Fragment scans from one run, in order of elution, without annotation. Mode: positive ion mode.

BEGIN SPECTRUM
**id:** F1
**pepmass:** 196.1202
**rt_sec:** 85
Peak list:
    93.0712 = 29
    103.0591 = 23
    105.0691 = 11
    119.9657 = 11
    120.0810 = 100
    121.0819 = 23
    130.0909 = 12
    149.0396 = 22
    168.0866 = 18
    169.1310 = 12
    169.9631 = 15
    172.9536 = 8
    178.0336 = 18
END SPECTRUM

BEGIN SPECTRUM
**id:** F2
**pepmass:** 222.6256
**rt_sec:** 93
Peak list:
    84.0437 = 20
    84.0833 = 6
    86.0901 = 5
    115.0862 = 41
    130.0238 = 9
    130.0495 = 100
    147.0714 = 4
    166.1227 = 5
    173.0907 = 3
    173.1302 = 32
    174.1346 = 3
    183.1416 = 4
    184.0863 = 4
    185.1529 = 3
    186.1263 = 3
    198.1223 = 6
    199.1117 = 4
    201.1235 = 27
    213.1521 = 6
    214.1121 = 6
END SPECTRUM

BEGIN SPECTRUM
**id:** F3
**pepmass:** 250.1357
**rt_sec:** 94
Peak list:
    86.0970 = 7
    104.0529 = 7
    104.0739 = 9
    110.0706 = 30
    114.1021 = 6
    120.0801 = 100
    121.0840 = 12
    122.0813 = 7
    156.0765 = 42
    157.0797 = 17
    159.0899 = 8
    162.0850 = 6
    162.1012 = 10
    166.0350 = 7
    166.0643 = 11
    178.1062 = 9
    180.0378 = 6
    185.0979 = 7
    197.1281 = 6
    199.1913 = 6
    215.1412 = 8
    219.1494 = 71
    220.1521 = 7
    228.1376 = 11
    233.1273 = 8
    235.1222 = 47
    236.1186 = 8
    247.1451 = 12
END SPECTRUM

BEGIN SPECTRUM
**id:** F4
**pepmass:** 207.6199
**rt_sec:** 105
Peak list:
    84.0417 = 41
    85.0424 = 18
    98.0587 = 18
    102.0586 = 13
    115.0835 = 100
    116.8932 = 7
    120.0792 = 14
    128.8964 = 11
    129.0641 = 20
    129.9903 = 11
    130.0306 = 26
    130.0469 = 43
    131.0569 = 20
    143.0733 = 8
    143.1195 = 87
    143.8161 = 16
    147.0766 = 40
    166.1230 = 10
    171.1161 = 68
    181.0965 = 23
    181.1181 = 6
    187.0674 = 12
    188.0831 = 11
    189.0755 = 10
    191.0401 = 10
    194.1184 = 13
    199.1110 = 25
    200.1529 = 17
END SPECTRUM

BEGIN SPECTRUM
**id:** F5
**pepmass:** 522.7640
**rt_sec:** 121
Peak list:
    129.1038 = 7
    136.0762 = 7
    148.0596 = 11
    183.1509 = 9
    185.0916 = 15
    185.1285 = 10
    197.1296 = 13
    215.1384 = 10
    217.1190 = 32
    226.1548 = 8
    235.0917 = 16
    240.1321 = 14
    242.1487 = 14
    244.1333 = 12
    244.1671 = 41
    245.0812 = 8
    245.1722 = 8
    259.1010 = 7
    261.1236 = 25
    314.1725 = 7
    332.1437 = 71
    333.1419 = 18
    341.2167 = 100
    342.2243 = 9
    472.2446 = 6
    520.2432 = 11
    521.2393 = 12
    522.7570 = 32
END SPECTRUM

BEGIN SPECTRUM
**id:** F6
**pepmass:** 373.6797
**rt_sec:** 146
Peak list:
    116.0709 = 5
    129.1016 = 12
    132.1000 = 13
    143.1158 = 6
    147.1093 = 7
    167.0805 = 36
    168.0850 = 7
    171.1029 = 6
    176.0384 = 7
    178.0370 = 4
    195.0769 = 31
    215.1385 = 6
    217.1331 = 27
    226.1557 = 5
    231.0805 = 5
    233.1261 = 4
    241.0836 = 8
    243.1283 = 4
    244.1637 = 100
    245.1235 = 8
    245.1664 = 8
    259.0737 = 83
    260.0774 = 10
    261.1278 = 5
    264.1337 = 7
    315.1647 = 9
    356.1256 = 6
    373.6799 = 7
END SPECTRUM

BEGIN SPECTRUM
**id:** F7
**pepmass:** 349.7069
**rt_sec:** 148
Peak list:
    104.0494 = 7
    110.0695 = 9
    120.0631 = 12
    143.1175 = 89
    169.1302 = 6
    171.1111 = 100
    171.1483 = 8
    172.1196 = 11
    183.1486 = 69
    184.1470 = 8
    185.1617 = 6
    197.1248 = 5
    199.1055 = 17
    199.1451 = 9
    211.1439 = 36
    212.1239 = 5
    215.1365 = 12
    216.1401 = 6
    217.1171 = 59
    242.1545 = 7
    244.1645 = 8
    268.1402 = 8
    268.1648 = 8
    294.1839 = 14
    300.1535 = 6
    312.1924 = 59
    313.1915 = 10
    318.1624 = 29
END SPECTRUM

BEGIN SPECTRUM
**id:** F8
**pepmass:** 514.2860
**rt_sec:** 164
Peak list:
    86.0949 = 4
    118.0842 = 3
    166.0346 = 3
    169.1294 = 5
    171.1115 = 6
    183.1452 = 5
    185.0771 = 4
    187.0719 = 6
    187.1091 = 6
    200.1397 = 3
    201.1205 = 3
    211.1425 = 3
    215.1397 = 6
    217.1214 = 5
    226.1531 = 3
    229.1221 = 12
    229.1532 = 100
    230.1029 = 3
    230.1563 = 17
    244.1289 = 6
    245.1277 = 3
    286.1357 = 6
    286.1768 = 4
    328.2192 = 4
    355.1964 = 3
    383.1739 = 5
    399.2284 = 4
    512.3137 = 16
END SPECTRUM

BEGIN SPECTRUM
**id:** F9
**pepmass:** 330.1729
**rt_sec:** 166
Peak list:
    102.0503 = 8
    116.0699 = 18
    120.0842 = 7
    130.0491 = 8
    143.1164 = 5
    148.0594 = 36
    171.0807 = 6
    171.1127 = 24
    185.1641 = 4
    186.1678 = 5
    195.1149 = 6
    197.1228 = 6
    198.1086 = 6
    201.1230 = 6
    213.1574 = 15
    216.1176 = 5
    217.1340 = 23
    225.0998 = 7
    227.1029 = 9
    229.1220 = 5
    245.1137 = 100
    246.1119 = 13
    247.1100 = 5
    250.1580 = 4
    268.1345 = 6
    268.1649 = 16
    269.1707 = 7
    319.7021 = 4
END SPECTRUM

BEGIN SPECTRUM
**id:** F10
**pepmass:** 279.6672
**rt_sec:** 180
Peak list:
    86.0928 = 4
    93.0666 = 4
    97.0151 = 4
    98.0455 = 4
    103.0533 = 6
    112.1044 = 4
    116.0687 = 4
    118.0816 = 4
    120.0595 = 14
    120.0808 = 100
    121.0839 = 20
    166.0852 = 68
    167.0871 = 9
    167.1159 = 6
    169.1376 = 7
    170.1431 = 4
    171.1474 = 52
    182.1174 = 16
    183.1322 = 14
    195.1014 = 7
    195.1163 = 7
    197.1188 = 8
    199.1423 = 44
    200.1441 = 5
    250.1702 = 4
    251.1691 = 4
    263.1008 = 4
    263.1314 = 11
END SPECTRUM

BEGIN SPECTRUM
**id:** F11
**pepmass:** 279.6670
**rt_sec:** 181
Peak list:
    86.0972 = 4
    98.0509 = 5
    120.0457 = 4
    120.0802 = 100
    121.0867 = 8
    143.1146 = 4
    148.0746 = 5
    165.8714 = 4
    166.0850 = 34
    167.0897 = 9
    167.1143 = 8
    168.1232 = 5
    169.0963 = 4
    169.1352 = 18
    171.1464 = 33
    172.1566 = 4
    180.1012 = 8
    182.1122 = 7
    183.1111 = 4
    195.1089 = 13
    196.1195 = 4
    197.1311 = 11
    199.1437 = 42
    234.1209 = 5
    252.1647 = 4
    263.1360 = 26
    266.1429 = 4
    268.1930 = 5
END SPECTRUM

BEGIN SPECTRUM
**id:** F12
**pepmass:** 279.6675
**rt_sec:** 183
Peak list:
    116.0445 = 19
    116.0708 = 32
    120.0779 = 70
    121.0764 = 10
    144.0726 = 24
    155.1141 = 17
    159.0620 = 26
    166.0792 = 33
    167.0870 = 16
    168.0982 = 25
    169.1359 = 62
    171.1453 = 100
    178.0869 = 20
    179.1340 = 7
    182.1069 = 18
    183.1294 = 27
    195.0922 = 15
    196.1321 = 15
    197.1175 = 16
    198.1282 = 46
    199.1421 = 33
    217.1268 = 20
    231.0696 = 15
    231.1094 = 26
    232.1161 = 22
    263.1069 = 12
    264.1376 = 19
    278.1524 = 14
END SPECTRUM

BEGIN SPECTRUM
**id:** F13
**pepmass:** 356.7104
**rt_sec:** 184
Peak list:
    86.0953 = 7
    116.0664 = 22
    120.0790 = 8
    132.0933 = 8
    160.0762 = 8
    166.0908 = 7
    181.0981 = 11
    183.1238 = 12
    197.1297 = 7
    199.1818 = 6
    211.1656 = 6
    212.1459 = 7
    223.1178 = 18
    225.1510 = 6
    227.1737 = 6
    229.1519 = 100
    230.1562 = 13
    237.1279 = 6
    240.1444 = 22
    256.0742 = 9
    291.1506 = 7
    300.1662 = 10
    324.2305 = 6
    336.2043 = 9
    338.2121 = 10
    339.2080 = 6
    355.1490 = 6
    355.1731 = 6
END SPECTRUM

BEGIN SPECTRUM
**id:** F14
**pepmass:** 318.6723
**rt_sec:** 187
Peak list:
    86.1000 = 62
    116.0693 = 100
    117.0724 = 44
    119.0235 = 25
    144.0768 = 14
    158.1201 = 16
    168.0651 = 15
    194.1203 = 21
    211.1425 = 19
    217.7669 = 10
    233.0585 = 19
    233.1296 = 100
    235.1281 = 7
    238.1120 = 20
    259.7495 = 4
    261.1248 = 65
    261.1578 = 45
    262.1735 = 67
    263.1698 = 19
    294.1838 = 19
    297.1391 = 12
    300.1566 = 15
    301.1609 = 32
    314.7886 = 5
END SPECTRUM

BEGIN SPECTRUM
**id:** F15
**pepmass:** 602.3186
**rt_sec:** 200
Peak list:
    116.0675 = 8
    120.0803 = 15
    183.1471 = 37
    199.1065 = 39
    211.1449 = 20
    217.1348 = 10
    227.1025 = 32
    229.1536 = 100
    230.1114 = 19
    230.1563 = 13
    235.1419 = 18
    245.1302 = 8
    245.1857 = 16
    263.1391 = 11
    273.1354 = 9
    274.1366 = 10
    331.1602 = 21
    332.1496 = 17
    337.2213 = 13
    342.2376 = 90
    343.2381 = 13
    360.1906 = 9
    372.1910 = 12
    374.1760 = 21
    473.2776 = 10
    599.3344 = 12
    600.3381 = 32
    602.3175 = 92
END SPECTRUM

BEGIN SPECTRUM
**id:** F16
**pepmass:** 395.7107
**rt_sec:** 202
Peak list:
    86.0979 = 32
    116.0745 = 51
    132.1030 = 15
    136.0782 = 24
    141.1357 = 11
    147.0530 = 11
    178.0604 = 11
    207.1081 = 16
    212.0907 = 12
    212.1122 = 19
    217.1336 = 50
    227.1079 = 15
    229.1539 = 100
    230.1518 = 16
    231.1011 = 16
    233.1292 = 36
    245.1286 = 31
    246.1230 = 12
    251.1549 = 16
    252.1474 = 18
    261.1230 = 45
    263.1406 = 13
    286.1707 = 23
    302.1493 = 16
    318.1410 = 14
    324.2222 = 11
    326.2018 = 12
    383.2284 = 16
END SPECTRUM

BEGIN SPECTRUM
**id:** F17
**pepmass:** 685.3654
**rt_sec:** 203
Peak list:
    110.0713 = 9
    167.0800 = 10
    185.0911 = 9
    189.0887 = 12
    212.1075 = 13
    213.1260 = 10
    215.1381 = 9
    217.0806 = 22
    217.1312 = 8
    226.1210 = 11
    227.1074 = 8
    229.1540 = 100
    230.1140 = 31
    230.1584 = 11
    243.1105 = 9
    244.1294 = 13
    245.1252 = 9
    262.1060 = 9
    263.1366 = 9
    288.1221 = 15
    356.2159 = 12
    440.2487 = 41
    441.2496 = 9
    534.2277 = 14
    587.8037 = 9
    619.2797 = 12
    647.2971 = 8
    685.3621 = 77
END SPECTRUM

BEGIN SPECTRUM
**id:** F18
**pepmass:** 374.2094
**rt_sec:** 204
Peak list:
    101.0683 = 5
    116.0552 = 7
    116.0724 = 5
    117.0782 = 5
    147.1359 = 5
    166.0879 = 5
    167.1155 = 6
    168.0821 = 6
    172.1152 = 10
    181.1292 = 13
    209.1268 = 9
    210.1342 = 8
    213.1243 = 24
    214.1305 = 6
    224.0566 = 4
    227.0704 = 4
    227.1641 = 4
    229.1443 = 9
    244.1589 = 4
    252.2126 = 4
    259.1241 = 5
    284.0809 = 4
    284.1322 = 4
    301.1502 = 4
    309.1556 = 5
    326.2053 = 100
    327.2113 = 15
    374.2105 = 15
END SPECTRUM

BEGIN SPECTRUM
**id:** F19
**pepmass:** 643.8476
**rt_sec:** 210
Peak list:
    178.1281 = 9
    180.0948 = 9
    183.1471 = 9
    199.1072 = 11
    208.0774 = 11
    211.1398 = 11
    216.1244 = 12
    217.1302 = 9
    227.0992 = 20
    229.1176 = 11
    229.1534 = 29
    230.1072 = 14
    230.1550 = 8
    244.1283 = 14
    245.1228 = 19
    279.1683 = 16
    284.1201 = 7
    319.2150 = 7
    321.1541 = 10
    325.1758 = 10
    326.2078 = 21
    342.1759 = 18
    343.1866 = 13
    344.1780 = 100
    345.1811 = 24
    455.2655 = 15
    583.3283 = 17
    584.3029 = 8
END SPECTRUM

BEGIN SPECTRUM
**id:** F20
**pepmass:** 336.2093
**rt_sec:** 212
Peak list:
    86.0946 = 64
    87.0837 = 10
    120.0786 = 64
    126.0583 = 9
    132.1010 = 100
    133.1025 = 11
    167.0802 = 8
    167.1159 = 17
    171.1516 = 53
    172.1448 = 11
    176.0694 = 7
    181.1091 = 8
    185.1448 = 8
    195.1122 = 24
    197.1264 = 8
    199.1420 = 54
    202.1156 = 7
    217.0882 = 7
    217.1289 = 29
    218.1378 = 11
    245.1309 = 12
    263.1387 = 11
    279.1690 = 38
    294.1832 = 8
    296.1878 = 28
    314.1331 = 10
    314.1866 = 22
    315.1823 = 14
END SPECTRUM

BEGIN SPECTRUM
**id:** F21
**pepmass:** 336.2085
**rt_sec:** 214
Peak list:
    86.0945 = 44
    98.0686 = 11
    120.0552 = 17
    120.0808 = 91
    121.0865 = 21
    132.0997 = 100
    167.1207 = 12
    169.1325 = 20
    171.1473 = 73
    172.1577 = 18
    183.1318 = 15
    195.1136 = 29
    199.1378 = 31
    200.1461 = 17
    201.1514 = 22
    205.0780 = 12
    217.1232 = 16
    219.1569 = 15
    245.1288 = 29
    246.1414 = 12
    279.1691 = 41
    295.0971 = 11
    296.1970 = 38
    314.1838 = 21
    315.1932 = 12
    318.2046 = 17
    334.1413 = 12
    334.2119 = 12
END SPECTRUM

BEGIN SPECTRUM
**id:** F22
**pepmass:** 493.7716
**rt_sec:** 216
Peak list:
    116.0710 = 100
    120.0798 = 7
    171.1503 = 11
    183.0745 = 7
    183.1485 = 8
    199.1381 = 10
    215.1376 = 9
    217.1354 = 13
    229.1210 = 11
    229.1540 = 81
    235.1412 = 21
    236.1359 = 13
    238.1138 = 8
    245.1266 = 14
    252.1185 = 9
    253.1240 = 7
    261.1142 = 9
    263.1368 = 37
    290.1395 = 7
    337.2236 = 14
    360.1315 = 8
    365.2192 = 11
    377.1878 = 13
    383.2227 = 16
    399.1951 = 16
    400.1743 = 9
    408.1923 = 7
    491.2477 = 8
END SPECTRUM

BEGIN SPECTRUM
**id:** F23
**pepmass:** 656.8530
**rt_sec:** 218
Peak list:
    104.0541 = 25
    116.0705 = 39
    171.1479 = 22
    183.1465 = 18
    199.1461 = 21
    207.0779 = 58
    215.1410 = 16
    227.0962 = 26
    229.1582 = 52
    230.1128 = 100
    230.1600 = 14
    231.1188 = 19
    243.1317 = 13
    244.1280 = 91
    245.1209 = 60
    263.1379 = 15
    267.1352 = 12
    342.1794 = 14
    343.1891 = 14
    344.1757 = 17
    360.1952 = 14
    365.2185 = 14
    383.2255 = 20
    455.2671 = 17
    532.2441 = 33
    553.3401 = 16
    583.3323 = 23
    654.3956 = 15
END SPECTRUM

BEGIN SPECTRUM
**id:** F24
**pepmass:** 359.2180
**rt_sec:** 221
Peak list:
    102.0578 = 8
    116.0703 = 42
    133.0609 = 19
    134.0576 = 8
    157.0944 = 10
    164.0495 = 24
    166.0590 = 36
    168.0609 = 7
    185.1006 = 7
    199.1790 = 8
    204.0835 = 8
    213.0955 = 11
    216.1698 = 7
    229.0940 = 8
    229.1535 = 100
    230.1604 = 13
    239.1003 = 7
    249.1404 = 9
    251.1475 = 12
    255.1372 = 8
    261.0601 = 9
    261.1297 = 7
    279.1413 = 10
    280.1481 = 19
    299.1530 = 7
    314.1950 = 9
    343.1131 = 9
    357.1900 = 9
END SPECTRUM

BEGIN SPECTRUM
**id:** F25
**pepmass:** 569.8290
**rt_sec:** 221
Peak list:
    132.0936 = 9
    171.1475 = 23
    183.1505 = 22
    199.1059 = 10
    199.1455 = 27
    199.1763 = 12
    211.1459 = 12
    213.1605 = 22
    217.1326 = 9
    227.0986 = 15
    229.1253 = 10
    229.1587 = 48
    230.1125 = 12
    230.1547 = 14
    231.1591 = 12
    243.1361 = 14
    245.1105 = 100
    246.1244 = 13
    255.1100 = 13
    312.2258 = 17
    342.1858 = 31
    344.1817 = 12
    358.2050 = 50
    360.1844 = 13
    427.2621 = 10
    455.2632 = 19
    472.2839 = 17
    555.3498 = 11
END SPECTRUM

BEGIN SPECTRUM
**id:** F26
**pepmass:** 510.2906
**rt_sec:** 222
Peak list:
    116.0726 = 24
    120.0850 = 7
    148.0657 = 8
    169.0729 = 6
    171.1465 = 9
    183.1226 = 6
    183.1443 = 9
    185.0862 = 8
    222.0607 = 6
    229.1557 = 28
    244.0983 = 6
    245.1139 = 23
    254.1503 = 12
    255.1099 = 8
    263.1407 = 8
    282.1012 = 10
    282.1432 = 100
    283.1365 = 13
    326.2131 = 10
    332.1222 = 7
    335.1541 = 8
    367.2371 = 17
    395.2310 = 81
    396.2290 = 32
    397.2360 = 8
    492.2942 = 7
    507.2618 = 10
    510.2903 = 25
END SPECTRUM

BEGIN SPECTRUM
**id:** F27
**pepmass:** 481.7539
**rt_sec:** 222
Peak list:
    116.0711 = 74
    120.0821 = 100
    166.0897 = 15
    169.1313 = 21
    171.1094 = 45
    183.1451 = 16
    195.1505 = 20
    197.1278 = 15
    198.1023 = 15
    201.1215 = 33
    215.1418 = 22
    223.0629 = 24
    223.1038 = 43
    229.1561 = 52
    241.1611 = 21
    245.1228 = 28
    263.1377 = 16
    268.1591 = 15
    324.2114 = 18
    326.1640 = 23
    326.2127 = 25
    342.1965 = 22
    360.1972 = 34
    366.2188 = 14
    376.2381 = 14
    471.2348 = 15
    479.2188 = 17
    479.2836 = 16
END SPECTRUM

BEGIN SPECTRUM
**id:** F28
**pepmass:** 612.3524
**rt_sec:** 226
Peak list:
    116.0702 = 28
    169.1254 = 20
    199.1048 = 49
    199.1413 = 45
    215.1407 = 41
    217.1350 = 43
    227.1026 = 24
    229.1178 = 35
    229.1524 = 60
    230.1090 = 29
    235.1393 = 16
    243.1314 = 25
    244.1297 = 54
    245.1158 = 100
    298.2048 = 53
    324.1583 = 17
    340.1842 = 21
    342.1878 = 26
    344.1805 = 52
    345.1876 = 19
    365.2268 = 18
    373.1694 = 28
    424.2499 = 21
    427.2719 = 31
    455.2585 = 17
    456.2609 = 26
    472.2381 = 19
    473.2405 = 21
END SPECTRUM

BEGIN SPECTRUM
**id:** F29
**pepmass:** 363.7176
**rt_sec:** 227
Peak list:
    121.0707 = 15
    167.0596 = 16
    171.1110 = 15
    175.0416 = 32
    183.1520 = 19
    185.0758 = 19
    193.0683 = 18
    197.1277 = 21
    200.1603 = 24
    201.1249 = 13
    203.1303 = 23
    208.1449 = 14
    211.0825 = 21
    211.1534 = 22
    227.0975 = 25
    229.1542 = 100
    231.1223 = 18
    234.0042 = 14
    245.1066 = 15
    251.2006 = 20
    257.0953 = 23
    260.1481 = 36
    288.1405 = 42
    293.1082 = 14
    293.1944 = 17
    331.1586 = 17
    343.2007 = 14
    356.1772 = 24
END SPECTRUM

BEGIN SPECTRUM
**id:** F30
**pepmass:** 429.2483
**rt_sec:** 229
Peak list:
    117.0726 = 17
    158.0849 = 40
    172.0723 = 17
    175.1072 = 22
    198.0708 = 18
    207.0811 = 15
    210.1497 = 17
    215.1451 = 54
    217.1025 = 20
    225.1211 = 17
    227.1547 = 20
    230.1155 = 16
    235.1200 = 32
    239.1409 = 18
    244.1341 = 40
    245.1014 = 19
    284.1634 = 29
    296.1128 = 16
    298.1775 = 78
    301.1599 = 15
    301.1897 = 18
    316.1629 = 18
    317.1660 = 16
    343.0962 = 16
    359.1385 = 22
    413.2570 = 17
    427.1831 = 16
    429.2530 = 100
END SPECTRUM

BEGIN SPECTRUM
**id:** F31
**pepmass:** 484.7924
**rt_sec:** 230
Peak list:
    120.0833 = 17
    132.0700 = 14
    132.1008 = 100
    171.1131 = 21
    197.1253 = 34
    198.1299 = 12
    199.1055 = 26
    199.1425 = 10
    215.1356 = 13
    229.1538 = 72
    241.0713 = 12
    245.1254 = 11
    263.1410 = 22
    279.1674 = 27
    280.1589 = 33
    296.1937 = 13
    297.1898 = 14
    298.1789 = 41
    299.1797 = 17
    345.6932 = 19
    345.7178 = 12
    395.2590 = 13
    396.2689 = 12
    397.2440 = 62
    398.2626 = 15
    468.3261 = 11
    473.2800 = 42
    474.2760 = 20
END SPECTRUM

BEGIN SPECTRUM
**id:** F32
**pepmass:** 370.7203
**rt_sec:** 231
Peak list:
    120.0836 = 15
    147.0742 = 13
    160.1030 = 29
    170.1205 = 21
    174.1252 = 25
    176.0826 = 14
    187.0985 = 15
    190.1032 = 17
    192.1102 = 15
    195.0838 = 15
    207.1381 = 17
    213.0829 = 15
    224.1614 = 20
    227.0979 = 25
    228.1015 = 17
    229.1507 = 19
    234.0252 = 17
    244.0321 = 27
    244.1287 = 100
    245.1287 = 26
    253.1553 = 15
    270.1398 = 13
    273.1896 = 21
    274.1977 = 16
    301.1842 = 47
    308.1944 = 15
    326.1431 = 14
    347.7171 = 15
END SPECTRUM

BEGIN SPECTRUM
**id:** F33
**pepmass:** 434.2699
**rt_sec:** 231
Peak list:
    86.0966 = 39
    120.0799 = 13
    132.1012 = 100
    169.1332 = 40
    171.1520 = 7
    197.1266 = 51
    198.1315 = 16
    217.1262 = 6
    229.1546 = 14
    247.1668 = 8
    279.1718 = 27
    280.1719 = 6
    294.1803 = 7
    295.1879 = 66
    295.6900 = 14
    296.1937 = 86
    297.1992 = 12
    342.1763 = 13
    354.7122 = 7
    367.2743 = 17
    368.7161 = 12
    376.2252 = 15
    392.2336 = 6
    393.2531 = 12
    395.2646 = 76
    396.2668 = 18
    432.2210 = 7
    434.2746 = 6
END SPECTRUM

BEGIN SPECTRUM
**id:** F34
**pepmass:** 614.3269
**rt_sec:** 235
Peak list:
    116.0692 = 35
    142.0524 = 13
    179.1384 = 16
    183.1475 = 19
    211.1377 = 71
    213.0852 = 13
    229.1504 = 70
    230.1135 = 26
    230.1590 = 13
    234.1252 = 14
    261.1346 = 93
    262.1380 = 22
    289.1258 = 76
    302.1455 = 13
    326.1700 = 25
    326.2048 = 100
    327.2215 = 14
    344.1726 = 30
    345.1836 = 33
    360.1967 = 17
    397.8854 = 13
    499.2693 = 23
    554.3317 = 14
    583.2947 = 13
    583.3309 = 24
    611.3231 = 17
    612.2958 = 14
    614.3341 = 34
END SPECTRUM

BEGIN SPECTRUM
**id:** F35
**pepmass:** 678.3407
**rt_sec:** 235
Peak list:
    183.1477 = 32
    184.1494 = 11
    211.1417 = 18
    229.1539 = 27
    230.1095 = 17
    233.1235 = 15
    240.0547 = 16
    245.1116 = 9
    257.1627 = 8
    258.0621 = 48
    259.0666 = 8
    261.1242 = 23
    262.1279 = 13
    263.1317 = 9
    275.1740 = 17
    325.1411 = 100
    326.1443 = 19
    326.2078 = 57
    327.2112 = 7
    344.1830 = 14
    353.1328 = 48
    354.1346 = 11
    360.1852 = 12
    376.1869 = 17
    377.2020 = 7
    450.1875 = 10
    563.2723 = 19
    678.3391 = 92
END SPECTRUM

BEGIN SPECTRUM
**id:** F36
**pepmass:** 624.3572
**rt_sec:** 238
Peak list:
    116.0713 = 5
    226.1209 = 5
    229.1539 = 65
    230.1062 = 4
    230.1507 = 8
    235.1411 = 3
    239.1317 = 3
    245.1084 = 6
    245.9314 = 4
    246.1281 = 3
    249.9312 = 4
    269.9370 = 5
    274.9290 = 4
    283.1302 = 8
    289.9600 = 5
    326.2145 = 4
    334.9359 = 5
    396.2132 = 8
    413.9789 = 5
    455.9799 = 9
    475.9953 = 4
    477.9886 = 6
    493.2609 = 4
    540.0106 = 3
    541.0201 = 5
    583.3294 = 4
    622.0259 = 100
    624.3500 = 7
END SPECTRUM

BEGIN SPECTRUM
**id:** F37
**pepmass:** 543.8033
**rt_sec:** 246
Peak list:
    104.0461 = 7
    116.0705 = 100
    117.0739 = 8
    132.0857 = 6
    157.0521 = 6
    170.0987 = 8
    183.1438 = 17
    195.0762 = 7
    228.1393 = 6
    229.1510 = 38
    230.1520 = 16
    230.1747 = 7
    233.1157 = 9
    233.1394 = 26
    245.1127 = 9
    250.0945 = 7
    255.1194 = 10
    261.1307 = 15
    283.1083 = 9
    327.2079 = 6
    337.1646 = 6
    344.1807 = 7
    358.1839 = 8
    364.1464 = 7
    369.2270 = 7
    386.1807 = 10
    454.3069 = 7
    474.2713 = 8
END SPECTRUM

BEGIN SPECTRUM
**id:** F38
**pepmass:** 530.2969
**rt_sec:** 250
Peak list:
    98.0944 = 15
    116.0680 = 15
    127.0919 = 15
    155.0827 = 28
    183.1374 = 16
    211.1399 = 14
    215.1267 = 21
    217.1089 = 19
    229.1558 = 100
    230.1500 = 18
    240.0754 = 14
    242.0196 = 16
    245.1229 = 15
    246.1397 = 21
    253.1283 = 14
    261.1284 = 15
    262.1646 = 14
    268.1360 = 15
    283.1088 = 16
    285.1347 = 14
    285.1520 = 15
    299.1631 = 32
    303.1209 = 18
    332.1287 = 17
    335.0410 = 15
    396.1659 = 14
    410.1841 = 14
    530.2903 = 99
END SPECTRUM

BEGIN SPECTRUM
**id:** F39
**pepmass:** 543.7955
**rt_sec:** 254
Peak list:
    84.0507 = 7
    116.0718 = 100
    117.0714 = 19
    132.0988 = 12
    169.1183 = 8
    183.1493 = 9
    184.1569 = 11
    200.1407 = 8
    202.1192 = 7
    217.1090 = 7
    228.1395 = 8
    229.1543 = 30
    233.1371 = 14
    245.0610 = 8
    245.1173 = 8
    261.1408 = 9
    263.1349 = 11
    277.1991 = 8
    308.1365 = 7
    341.1984 = 8
    358.1876 = 9
    361.1949 = 11
    361.2330 = 7
    439.2361 = 7
    481.9214 = 9
    498.9861 = 7
    516.1343 = 7
    542.2392 = 7
END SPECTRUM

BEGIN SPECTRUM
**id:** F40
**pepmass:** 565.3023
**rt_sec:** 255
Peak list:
    116.0737 = 5
    118.0829 = 9
    171.1530 = 10
    172.1469 = 5
    193.0973 = 37
    194.1007 = 8
    215.1406 = 13
    221.0938 = 33
    222.0916 = 10
    226.1141 = 10
    229.1196 = 6
    229.1506 = 20
    230.0792 = 7
    230.1136 = 100
    231.1145 = 7
    242.1491 = 8
    243.1395 = 5
    279.1279 = 6
    326.2016 = 7
    329.1857 = 8
    339.2031 = 8
    344.1367 = 6
    344.1881 = 24
    345.1900 = 8
    446.2099 = 6
    448.2329 = 6
    472.2930 = 5
    486.2947 = 5
END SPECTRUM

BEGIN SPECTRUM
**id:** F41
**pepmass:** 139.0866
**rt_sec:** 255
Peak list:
    108.0709 = 6
    109.0491 = 12
    121.0750 = 11
    122.0826 = 10
    139.0843 = 100
END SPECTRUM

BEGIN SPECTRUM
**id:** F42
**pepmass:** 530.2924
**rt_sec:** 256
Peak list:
    83.9884 = 15
    109.0495 = 12
    120.0799 = 27
    127.0880 = 13
    133.0820 = 17
    155.0811 = 20
    168.1041 = 12
    175.0964 = 11
    213.1385 = 17
    216.1164 = 12
    229.1545 = 100
    230.1548 = 13
    261.1237 = 12
    267.0385 = 11
    271.1361 = 16
    272.1493 = 17
    284.1069 = 10
    286.1592 = 11
    287.1041 = 17
    293.1570 = 17
    340.1655 = 12
    355.6626 = 15
    359.1048 = 11
    372.1853 = 12
    380.1655 = 19
    451.2766 = 10
    528.2752 = 11
    530.2956 = 33
END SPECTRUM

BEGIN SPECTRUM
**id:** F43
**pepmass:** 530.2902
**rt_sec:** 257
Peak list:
    98.0608 = 11
    116.0705 = 18
    120.0830 = 16
    130.0494 = 12
    155.0799 = 29
    166.0365 = 12
    166.0860 = 13
    167.1418 = 13
    187.1025 = 13
    197.1349 = 11
    229.1170 = 13
    229.1577 = 100
    245.1288 = 14
    251.1397 = 12
    255.1258 = 15
    264.1606 = 25
    268.0738 = 12
    270.1649 = 16
    273.1390 = 12
    283.1034 = 17
    283.1578 = 17
    291.2492 = 13
    302.1485 = 15
    370.1193 = 13
    455.2531 = 13
    491.1384 = 13
    528.2243 = 20
    528.2715 = 13
END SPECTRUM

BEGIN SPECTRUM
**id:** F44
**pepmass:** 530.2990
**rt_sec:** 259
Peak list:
    99.0770 = 8
    120.0818 = 9
    155.0824 = 13
    172.0691 = 8
    173.1308 = 13
    175.0565 = 13
    195.0430 = 10
    205.1022 = 11
    227.1273 = 15
    229.1508 = 100
    230.1495 = 10
    235.1205 = 12
    239.1577 = 9
    267.1312 = 15
    274.1411 = 9
    275.1207 = 10
    283.1285 = 9
    293.2032 = 9
    303.1364 = 13
    308.1286 = 12
    314.1372 = 12
    320.1270 = 9
    342.1259 = 9
    355.1902 = 9
    371.1955 = 10
    435.2105 = 9
    474.0297 = 9
    530.2992 = 23
END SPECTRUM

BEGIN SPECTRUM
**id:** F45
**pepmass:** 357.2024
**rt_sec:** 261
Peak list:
    132.1050 = 37
    159.0420 = 27
    191.0454 = 21
    191.0645 = 38
    211.1647 = 18
    221.0691 = 30
    229.0703 = 17
    229.1345 = 12
    229.1544 = 41
    243.1694 = 25
    245.1328 = 8
    245.9176 = 19
    247.1198 = 100
    247.9315 = 21
    248.1280 = 23
    264.1002 = 17
    275.1066 = 31
    292.1103 = 33
    309.0668 = 21
    310.0518 = 27
    310.0867 = 14
    313.2869 = 25
    338.1156 = 63
    342.1738 = 24
END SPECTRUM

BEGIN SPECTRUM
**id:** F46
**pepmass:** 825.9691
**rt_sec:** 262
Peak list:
    183.1406 = 85
    216.1229 = 63
    225.0529 = 59
    227.1224 = 56
    229.1510 = 100
    230.1071 = 55
    230.1599 = 62
    231.1598 = 66
    244.1265 = 72
    245.1111 = 62
    251.1372 = 54
    263.1387 = 89
    301.1099 = 53
    302.0374 = 52
    339.1557 = 61
    344.1758 = 72
    345.1855 = 51
    383.1516 = 58
    383.2246 = 77
    391.1477 = 53
    440.2231 = 51
    478.9348 = 53
    514.1926 = 51
    555.2465 = 52
    607.3146 = 53
    610.3552 = 62
    822.0035 = 55
    823.0341 = 52
END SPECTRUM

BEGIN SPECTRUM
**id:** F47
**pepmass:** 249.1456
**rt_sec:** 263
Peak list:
    123.1138 = 10
    160.0461 = 14
    165.1090 = 13
    230.0330 = 12
    231.0643 = 10
    249.1447 = 100
END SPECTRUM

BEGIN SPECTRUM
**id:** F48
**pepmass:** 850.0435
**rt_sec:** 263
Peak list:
    98.0589 = 11
    211.1384 = 15
    212.1489 = 12
    213.0957 = 11
    215.1395 = 12
    223.0934 = 15
    227.0764 = 10
    228.9132 = 11
    229.1172 = 13
    229.1531 = 17
    230.1157 = 13
    234.9610 = 15
    244.1333 = 11
    245.1069 = 16
    261.1766 = 10
    322.1515 = 11
    357.1870 = 11
    358.1414 = 12
    524.2856 = 10
    553.3344 = 10
    562.2609 = 12
    563.9608 = 10
    648.3080 = 12
    675.9761 = 23
    735.3334 = 11
    807.9988 = 100
    808.2090 = 12
    850.0550 = 41
END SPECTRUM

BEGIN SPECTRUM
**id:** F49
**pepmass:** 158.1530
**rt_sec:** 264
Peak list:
    125.0073 = 10
    158.1534 = 100
END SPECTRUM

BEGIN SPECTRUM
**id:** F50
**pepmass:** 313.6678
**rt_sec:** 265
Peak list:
    98.9922 = 15
    105.0726 = 11
    116.0713 = 100
    173.1298 = 11
    183.1502 = 15
    187.0742 = 10
    188.0452 = 34
    189.0490 = 12
    205.0777 = 9
    206.0555 = 38
    207.0540 = 12
    208.0655 = 9
    210.1466 = 10
    210.9967 = 10
    215.1298 = 15
    218.0784 = 9
    219.1007 = 14
    231.0648 = 11
    231.1236 = 15
    232.1280 = 8
    257.1474 = 11
    273.0988 = 27
    273.1336 = 76
    274.1085 = 15
    274.1302 = 8
    301.0985 = 20
    301.1328 = 92
    302.0450 = 11
END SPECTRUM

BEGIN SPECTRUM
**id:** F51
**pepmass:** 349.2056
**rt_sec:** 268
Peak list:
    183.1504 = 30
    185.1608 = 29
    189.0825 = 20
    203.1356 = 27
    208.0940 = 17
    211.1422 = 27
    215.1102 = 28
    229.1559 = 65
    230.1340 = 17
    231.0214 = 5
    231.0979 = 41
    231.1235 = 100
    232.1251 = 15
    259.0881 = 22
    279.2048 = 23
    284.1527 = 9
    287.2418 = 29
    295.2345 = 24
    313.2398 = 19
    328.1301 = 26
    344.1085 = 17
    345.1771 = 22
    349.2047 = 33
END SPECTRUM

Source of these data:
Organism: Staphylococcus epidermidis
Mass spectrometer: maXis
Study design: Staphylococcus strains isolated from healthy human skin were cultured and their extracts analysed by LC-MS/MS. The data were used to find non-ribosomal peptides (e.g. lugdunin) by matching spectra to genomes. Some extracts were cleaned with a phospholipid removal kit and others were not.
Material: bacterial culture supernatant extract
Setting: healthy human skin isolate
Extract: methanol
Medium: Tryptic Soy Broth
Project: Staphylococcus healthy skin isolates
